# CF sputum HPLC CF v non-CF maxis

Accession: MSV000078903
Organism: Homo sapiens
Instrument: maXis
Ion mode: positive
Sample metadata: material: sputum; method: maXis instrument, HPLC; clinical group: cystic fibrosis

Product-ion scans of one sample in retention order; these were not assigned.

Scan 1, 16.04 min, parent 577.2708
101.070 / 15
118.089 / 12
120.080 / 40
166.087 / 100
167.090 / 13
185.166 / 49
186.169 / 12
187.107 / 16
199.070 / 20
203.103 / 28
213.160 / 50
214.170 / 16
215.136 / 14
217.080 / 12
231.112 / 12
245.133 / 19
263.142 / 14
276.138 / 13
277.117 / 51
294.146 / 51
350.176 / 21
493.187 / 12

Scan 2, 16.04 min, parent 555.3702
116.070 / 37
120.081 / 100
129.103 / 32
132.100 / 70
136.074 / 36
147.112 / 40
159.080 / 30
189.087 / 35
201.126 / 38
211.146 / 35
215.139 / 52
218.152 / 46
227.171 / 30
229.156 / 41
243.132 / 67
295.133 / 32
330.169 / 39
331.234 / 38
354.162 / 65
357.175 / 30
371.192 / 32
390.245 / 29

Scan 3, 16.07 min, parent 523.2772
120.081 / 19
129.102 / 52
130.064 / 26
136.076 / 20
147.113 / 16
159.090 / 45
160.096 / 13
185.165 / 24
203.103 / 63
213.159 / 64
215.138 / 35
217.084 / 16
233.096 / 17
243.134 / 20
258.142 / 14
279.132 / 21
293.113 / 100
311.124 / 40
338.171 / 17
342.201 / 32
350.173 / 22
523.278 / 14

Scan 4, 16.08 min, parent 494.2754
113.071 / 23
115.087 / 58
120.081 / 62
129.103 / 55
143.116 / 25
166.087 / 100
172.109 / 54
183.112 / 23
184.070 / 21
188.102 / 35
211.107 / 35
216.098 / 43
228.135 / 33
249.122 / 30
263.138 / 78
264.143 / 20
266.148 / 22
267.134 / 38
277.117 / 22
306.143 / 46
311.171 / 27
363.163 / 34

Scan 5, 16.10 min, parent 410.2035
102.054 / 17
104.053 / 22
110.073 / 19
112.087 / 15
120.081 / 28
129.102 / 46
136.076 / 100
141.102 / 22
142.086 / 13
148.077 / 14
156.102 / 17
165.056 / 17
173.129 / 21
184.102 / 17
185.090 / 17
187.105 / 13
197.126 / 16
201.123 / 95
209.098 / 21
222.093 / 27
226.123 / 21
300.096 / 33

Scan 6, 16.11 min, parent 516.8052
101.071 / 13
120.080 / 21
129.102 / 17
145.098 / 62
146.100 / 11
171.114 / 12
173.093 / 100
185.130 / 24
187.109 / 12
201.123 / 15
203.102 / 56
215.138 / 18
229.117 / 10
260.197 / 15
286.176 / 72
338.691 / 27
339.191 / 11
350.169 / 26
357.211 / 29
358.207 / 13
401.216 / 11
515.262 / 14

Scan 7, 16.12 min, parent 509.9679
118.087 / 23
120.081 / 21
129.103 / 100
132.103 / 31
136.077 / 48
150.058 / 20
182.079 / 22
186.122 / 53
197.128 / 30
215.140 / 27
217.081 / 18
226.118 / 39
228.136 / 24
229.119 / 92
229.154 / 18
245.076 / 24
246.180 / 38
261.158 / 18
281.151 / 38
303.204 / 30
328.185 / 35
416.286 / 25

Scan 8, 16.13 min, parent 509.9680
102.054 / 30
104.053 / 17
118.086 / 29
120.081 / 44
129.102 / 100
186.123 / 38
197.126 / 19
201.123 / 26
215.140 / 31
217.080 / 19
226.117 / 22
228.137 / 22
229.117 / 52
229.153 / 18
245.076 / 35
263.141 / 28
281.149 / 45
303.200 / 24
328.186 / 21
386.179 / 27
386.265 / 22
416.287 / 27

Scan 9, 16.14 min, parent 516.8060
120.080 / 28
129.104 / 18
132.100 / 17
136.076 / 27
145.096 / 80
171.112 / 16
173.091 / 96
182.082 / 19
187.107 / 17
203.103 / 100
215.141 / 25
229.156 / 23
245.125 / 15
260.194 / 19
286.176 / 75
318.178 / 16
338.691 / 24
350.171 / 52
357.212 / 24
358.220 / 24
368.191 / 17
515.261 / 21

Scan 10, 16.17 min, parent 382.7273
102.055 / 24
120.080 / 24
129.102 / 100
130.106 / 13
136.079 / 16
139.086 / 13
186.124 / 37
187.141 / 14
197.129 / 15
199.181 / 19
201.124 / 14
215.140 / 22
226.121 / 33
235.106 / 19
243.152 / 14
246.180 / 26
259.115 / 14
271.151 / 32
303.203 / 16
314.195 / 14
366.213 / 16
369.150 / 20

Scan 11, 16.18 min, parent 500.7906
129.101 / 5
159.092 / 28
160.096 / 6
173.129 / 100
174.132 / 8
201.087 / 7
201.123 / 32
215.139 / 76
216.143 / 8
219.098 / 11
229.119 / 7
243.133 / 9
258.143 / 6
263.138 / 9
284.196 / 7
302.172 / 6
315.181 / 9
368.151 / 6
387.199 / 7
400.219 / 6
486.255 / 17
487.257 / 7

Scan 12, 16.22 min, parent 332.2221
110.071 / 33
120.081 / 31
121.084 / 10
129.103 / 11
132.103 / 44
157.135 / 12
165.056 / 10
166.062 / 28
173.130 / 28
174.131 / 13
175.090 / 12
181.108 / 19
207.124 / 15
209.104 / 36
211.145 / 9
235.118 / 100
236.124 / 12
237.122 / 9
268.141 / 12
303.194 / 11
306.156 / 63
330.195 / 10

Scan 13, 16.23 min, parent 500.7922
120.082 / 7
129.102 / 11
131.082 / 16
132.101 / 8
159.092 / 25
173.129 / 100
174.132 / 13
182.082 / 7
201.123 / 39
215.139 / 73
216.142 / 7
229.116 / 7
229.155 / 7
243.134 / 29
258.144 / 9
263.139 / 22
272.126 / 7
298.154 / 8
302.170 / 7
315.181 / 12
387.202 / 11
486.253 / 13

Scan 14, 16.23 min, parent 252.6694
99.057 / 9
103.055 / 9
108.045 / 22
120.081 / 97
121.084 / 13
127.086 / 7
129.102 / 100
130.099 / 9
141.105 / 7
152.140 / 7
156.011 / 18
157.016 / 7
160.088 / 7
166.088 / 6
179.152 / 6
181.132 / 7
195.150 / 11
196.185 / 6
197.166 / 11
214.192 / 11
224.173 / 24
242.188 / 7

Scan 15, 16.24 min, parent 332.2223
110.072 / 39
120.081 / 35
129.102 / 11
132.101 / 27
136.076 / 16
166.062 / 23
173.128 / 15
175.089 / 12
181.108 / 16
196.123 / 11
203.142 / 12
207.127 / 17
209.102 / 32
210.105 / 14
235.120 / 100
236.123 / 13
240.136 / 11
294.193 / 11
306.155 / 22
307.161 / 11
322.188 / 14
330.189 / 13

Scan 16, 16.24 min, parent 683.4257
129.104 / 11
155.083 / 14
214.118 / 20
215.139 / 14
226.153 / 29
229.156 / 11
230.112 / 10
243.132 / 15
254.149 / 82
256.162 / 10
263.137 / 10
325.224 / 18
351.163 / 12
353.219 / 44
368.191 / 33
439.265 / 23
450.235 / 24
467.261 / 49
468.261 / 18
470.297 / 100
471.300 / 29
566.333 / 23

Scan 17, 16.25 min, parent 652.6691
117.065 / 25
145.061 / 91
187.110 / 19
202.083 / 69
203.101 / 21
215.138 / 25
243.130 / 19
257.127 / 22
263.139 / 19
275.136 / 31
285.119 / 50
303.129 / 100
304.131 / 21
368.157 / 28
386.166 / 88
387.169 / 20
404.179 / 38
405.176 / 21
517.205 / 23
535.223 / 31
629.335 / 22
650.383 / 44

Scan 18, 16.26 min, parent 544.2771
102.055 / 70
118.086 / 72
136.076 / 33
157.130 / 25
159.092 / 53
173.093 / 29
173.128 / 45
185.126 / 30
186.169 / 27
187.108 / 26
201.126 / 65
215.140 / 32
229.118 / 100
229.154 / 41
243.135 / 53
258.107 / 26
263.143 / 28
302.143 / 28
330.165 / 43
332.179 / 28
435.196 / 67
436.250 / 36

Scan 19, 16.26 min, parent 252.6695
96.049 / 8
98.064 / 9
99.053 / 8
100.077 / 8
101.108 / 7
103.055 / 13
108.045 / 41
110.080 / 7
112.079 / 13
113.067 / 7
115.124 / 7
120.081 / 100
121.083 / 10
129.102 / 92
130.105 / 20
147.077 / 16
156.011 / 38
180.035 / 8
181.135 / 10
195.149 / 17
197.161 / 19
207.112 / 7

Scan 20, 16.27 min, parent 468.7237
120.081 / 11
129.103 / 76
130.067 / 26
132.081 / 21
132.101 / 23
159.092 / 100
160.075 / 10
160.094 / 13
170.060 / 52
190.069 / 34
229.154 / 15
240.134 / 30
244.129 / 10
258.144 / 12
260.196 / 35
261.198 / 9
285.086 / 18
305.096 / 10
333.089 / 11
400.116 / 10
460.195 / 14
460.701 / 10

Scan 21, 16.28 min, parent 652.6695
117.066 / 20
132.104 / 24
136.073 / 17
143.119 / 18
145.061 / 76
202.084 / 100
216.093 / 18
257.125 / 22
261.146 / 22
263.139 / 38
275.136 / 55
285.120 / 49
286.120 / 25
303.131 / 100
304.132 / 49
386.168 / 46
389.164 / 21
404.178 / 48
535.219 / 45
629.841 / 19
650.293 / 22
650.387 / 23

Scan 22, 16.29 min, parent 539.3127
110.070 / 24
120.081 / 43
129.065 / 13
129.103 / 12
132.102 / 100
136.075 / 15
189.086 / 15
197.128 / 16
201.122 / 18
215.138 / 17
216.099 / 19
217.084 / 12
229.117 / 16
244.093 / 22
245.082 / 17
245.187 / 40
267.114 / 24
293.121 / 12
306.674 / 16
307.178 / 20
333.683 / 12
374.117 / 12

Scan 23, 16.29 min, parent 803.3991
242.115 / 22
329.143 / 26
355.200 / 26
389.128 / 22
415.252 / 100
416.258 / 39
424.219 / 44
442.235 / 42
472.276 / 50
473.275 / 20
486.185 / 22
555.204 / 47
559.307 / 45
571.230 / 19
573.212 / 31
650.281 / 26
658.314 / 21
668.291 / 85
669.285 / 41
686.303 / 60
687.301 / 25
688.309 / 22

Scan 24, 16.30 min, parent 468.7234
120.081 / 23
129.102 / 84
130.066 / 38
132.081 / 35
132.102 / 21
159.091 / 100
160.096 / 18
166.087 / 51
170.060 / 55
190.068 / 41
205.100 / 23
229.155 / 45
240.134 / 35
244.128 / 41
249.125 / 31
250.123 / 17
258.141 / 21
260.196 / 54
267.133 / 74
284.160 / 25
285.087 / 25
305.094 / 19

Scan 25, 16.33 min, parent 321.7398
113.066 / 5
120.081 / 9
129.103 / 14
130.086 / 29
143.118 / 100
144.120 / 8
147.113 / 44
148.116 / 4
167.084 / 5
171.113 / 17
173.129 / 7
185.165 / 15
188.067 / 7
199.179 / 46
200.181 / 6
213.157 / 6
215.143 / 5
227.174 / 23
228.176 / 7
230.117 / 5
246.183 / 32
247.182 / 5

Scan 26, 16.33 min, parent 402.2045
110.073 / 34
115.088 / 21
118.086 / 100
120.081 / 30
129.102 / 30
132.101 / 36
157.097 / 32
166.085 / 20
167.081 / 36
171.112 / 25
173.128 / 95
185.092 / 20
201.124 / 47
217.081 / 51
224.102 / 32
229.149 / 24
242.116 / 23
245.077 / 26
311.134 / 29
329.142 / 21
367.137 / 22
371.123 / 22

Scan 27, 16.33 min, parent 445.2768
110.070 / 30
118.086 / 24
120.081 / 39
129.102 / 33
132.103 / 33
136.077 / 18
159.089 / 45
169.097 / 27
173.092 / 19
173.130 / 41
184.071 / 19
187.107 / 79
187.142 / 23
201.123 / 100
202.083 / 35
202.126 / 26
215.102 / 87
215.139 / 30
229.119 / 41
229.154 / 30
230.134 / 19
231.169 / 24

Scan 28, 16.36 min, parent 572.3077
129.102 / 3
132.101 / 4
136.075 / 4
173.091 / 3
181.062 / 2
183.148 / 4
185.163 / 2
197.126 / 3
199.072 / 2
201.125 / 2
215.138 / 3
217.081 / 6
227.066 / 7
229.155 / 100
230.156 / 10
231.164 / 3
240.098 / 3
245.077 / 30
258.106 / 2
298.142 / 3
328.224 / 4
344.147 / 2

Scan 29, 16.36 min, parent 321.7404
110.073 / 17
120.080 / 23
129.103 / 22
130.087 / 39
143.117 / 100
144.122 / 14
147.112 / 45
159.089 / 12
161.063 / 11
170.069 / 11
171.111 / 21
172.111 / 15
185.164 / 28
199.181 / 33
200.184 / 14
201.120 / 24
209.051 / 13
227.176 / 30
231.167 / 14
241.184 / 12
246.181 / 62
265.171 / 12

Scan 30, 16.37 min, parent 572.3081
102.055 / 2
116.074 / 2
120.080 / 3
129.104 / 4
183.148 / 2
187.103 / 2
199.073 / 2
200.140 / 2
215.138 / 2
217.081 / 3
227.066 / 7
229.155 / 100
230.158 / 16
231.159 / 2
245.077 / 27
246.079 / 2
280.128 / 2
298.144 / 2
328.222 / 3
340.154 / 2
344.150 / 3
357.175 / 2
